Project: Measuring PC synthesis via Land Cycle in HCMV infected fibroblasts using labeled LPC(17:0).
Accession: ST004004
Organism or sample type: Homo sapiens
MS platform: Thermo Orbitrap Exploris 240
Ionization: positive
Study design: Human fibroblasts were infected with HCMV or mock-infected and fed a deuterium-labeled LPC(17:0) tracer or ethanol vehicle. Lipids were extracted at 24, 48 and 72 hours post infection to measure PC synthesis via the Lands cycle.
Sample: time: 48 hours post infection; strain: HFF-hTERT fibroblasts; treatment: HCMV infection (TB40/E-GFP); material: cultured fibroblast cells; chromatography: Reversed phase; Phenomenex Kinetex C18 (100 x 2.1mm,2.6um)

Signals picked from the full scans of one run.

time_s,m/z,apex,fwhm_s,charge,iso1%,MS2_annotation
560,751.7652,4.1e6,4,1,54,
560,737.7496,8.2e5,4,1,51,
562,754.6919,3.9e6,6,-,-,C46H92NO6+
562,676.6605,1.3e6,5,1,54,Cer 44:2;O2; C44H85NO3 [M+H]+
562,658.6496,1.0e6,4,1,43,C44H84NO2+
562,740.6763,7.8e5,6,-,-,
563,675.5535,1.2e6,5,1,52,
564,670.5979,6.2e6,6,1,43,C40H76O6 [M+NH4]+
564,755.6955,2.0e6,6,-,-,
566,607.5657,5.1e7,4,1,43,C39H75O4+
566,726.6969,2.6e7,4,1,50,
566,642.6029,2.5e7,4,1,45,
566,1272.1278,6.1e6,3,1,83,
566,341.3050,5.3e6,4,1,22,C21H41O3+
566,712.6813,4.1e6,4,1,52,
566,684.6500,2.9e6,4,1,51,
566,1267.1725,1.3e6,3,1,92,
566,698.6656,1.0e6,4,1,54,
566,770.7042,8.4e5,4,1,48,
566,647.5583,1.9e7,5,1,44,
566,715.5461,1.3e6,4,1,41,
566,663.5324,1.1e6,4,1,46,
566,625.5765,1.0e6,4,1,43,
569,634.6495,8.0e5,4,1,49,C42H84NO2+
569,872.7102,8.1e5,15,1,53,
574,980.2781,7.8e5,4,1,96,
576,898.7260,8.5e5,15,-,-,C52H100NO8P [M+H]+
578,698.6296,2.1e6,6,1,45,
578,782.7235,1.6e6,4,1,48,
581,647.4589,1.5e6,4,1,47,
593,698.6294,3.5e6,5,1,45,
593,782.7234,2.6e6,4,1,48,
593,703.5849,8.9e5,5,1,41,
597,647.4588,4.5e6,5,1,47,
620,726.6609,1.6e6,6,1,53,C44H88NO6+
620,810.7547,1.1e6,5,1,58,
674,978.8481,8.2e5,6,1,70,
675,894.7546,1.1e6,7,1,65,
678,880.7177,2.9e6,4,1,66,
678,964.8108,1.9e6,4,1,79,
